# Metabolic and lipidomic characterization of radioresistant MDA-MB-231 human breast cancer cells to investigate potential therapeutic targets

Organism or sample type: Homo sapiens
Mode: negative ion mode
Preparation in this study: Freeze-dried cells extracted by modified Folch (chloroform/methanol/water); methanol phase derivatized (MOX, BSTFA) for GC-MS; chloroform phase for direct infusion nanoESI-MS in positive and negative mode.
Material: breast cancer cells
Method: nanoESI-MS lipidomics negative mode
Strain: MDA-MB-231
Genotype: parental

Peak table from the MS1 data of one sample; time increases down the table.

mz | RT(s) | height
550.5 | 44 | 3.8e3
597.1 | 44 | 3.2e3
775.5 | 44 | 2.8e3
804.4 | 44 | 2.7e3
512.4 | 44 | 2.2e3
568.2 | 44 | 5.4e3
748.5 | 44 | 5.2e3
617.2 | 44 | 3.4e3
595.8 | 44 | 3.2e3
844.3 | 44 | 2.8e3
1064.7 | 44 | 2.5e3
806.0 | 44 | 2.2e3
592.2 | 44 | 4.4e3
594.8 | 44 | 4.1e3
614.1 | 44 | 3.6e3
533.4 | 44 | 2.8e3
812.4 | 44 | 2.7e3
831.5 | 44 | 2.7e3
791.5 | 44 | 2.7e3
624.1 | 44 | 2.4e3
820.6 | 44 | 2.3e3
1014.5 | 44 | 2.2e3
619.1 | 44 | 2.1e3
811.7 | 44 | 2.1e3
578.1 | 44 | 5.5e3
888.6 | 44 | 3.7e3
580.4 | 44 | 3.7e3
764.5 | 44 | 2.2e3
837.5 | 44 | 2.1e3
863.7 | 45 | 5.4e3
559.6 | 45 | 4.0e3
719.6 | 45 | 2.7e3
816.4 | 45 | 2.5e3
1068.5 | 45 | 2.5e3
630.2 | 45 | 2.5e3
785.2 | 45 | 5.5e3
550.1 | 45 | 4.4e3
718.6 | 45 | 3.5e3
774.5 | 45 | 2.7e3
1038.8 | 45 | 2.6e3
633.4 | 45 | 2.3e3
745.6 | 45 | 2.2e3
616.1 | 45 | 5.4e3
582.3 | 45 | 5.0e3
889.6 | 45 | 3.3e3
600.3 | 45 | 3.2e3
613.6 | 45 | 3.0e3
808.7 | 45 | 4.0e3
861.7 | 45 | 3.8e3
577.2 | 45 | 3.1e3
793.4 | 45 | 2.3e3
778.5 | 45 | 2.2e3
1068.6 | 45 | 2.2e3
634.1 | 45 | 2.1e3
818.4 | 45 | 4.9e3
509.8 | 45 | 2.9e3
1064.0 | 45 | 2.4e3
766.6 | 45 | 2.2e3
628.1 | 45 | 2.1e3
590.3 | 45 | 4.6e3
611.9 | 45 | 4.3e3
721.5 | 45 | 2.4e3
599.2 | 45 | 2.2e3
1060.5 | 45 | 2.1e3
885.1 | 45 | 2.1e3
789.5 | 45 | 5.4e3
612.0 | 45 | 4.9e3
612.4 | 45 | 4.4e3
1040.5 | 45 | 3.3e3
617.2 | 45 | 2.9e3
750.6 | 45 | 2.9e3
804.4 | 45 | 2.4e3
636.1 | 45 | 2.1e3
1013.4 | 45 | 2.1e3
559.8 | 45 | 3.7e3
575.9 | 45 | 3.5e3
833.6 | 45 | 3.2e3
539.9 | 45 | 2.9e3
812.4 | 45 | 2.3e3
595.1 | 46 | 5.0e3
538.5 | 46 | 4.4e3
718.6 | 46 | 4.1e3
597.2 | 46 | 3.9e3
579.1 | 46 | 3.7e3
836.6 | 46 | 3.7e3
809.5 | 46 | 3.1e3
810.0 | 46 | 2.9e3
1039.2 | 46 | 2.5e3
592.1 | 46 | 5.0e3
819.5 | 46 | 3.7e3
630.9 | 46 | 3.2e3
776.5 | 46 | 2.6e3
792.6 | 46 | 2.6e3
620.2 | 46 | 2.2e3
638.7 | 46 | 2.2e3
649.1 | 46 | 2.1e3
884.6 | 46 | 2.1e3
1088.4 | 46 | 2.0e3
617.9 | 46 | 2.4e3
1061.8 | 46 | 2.1e3
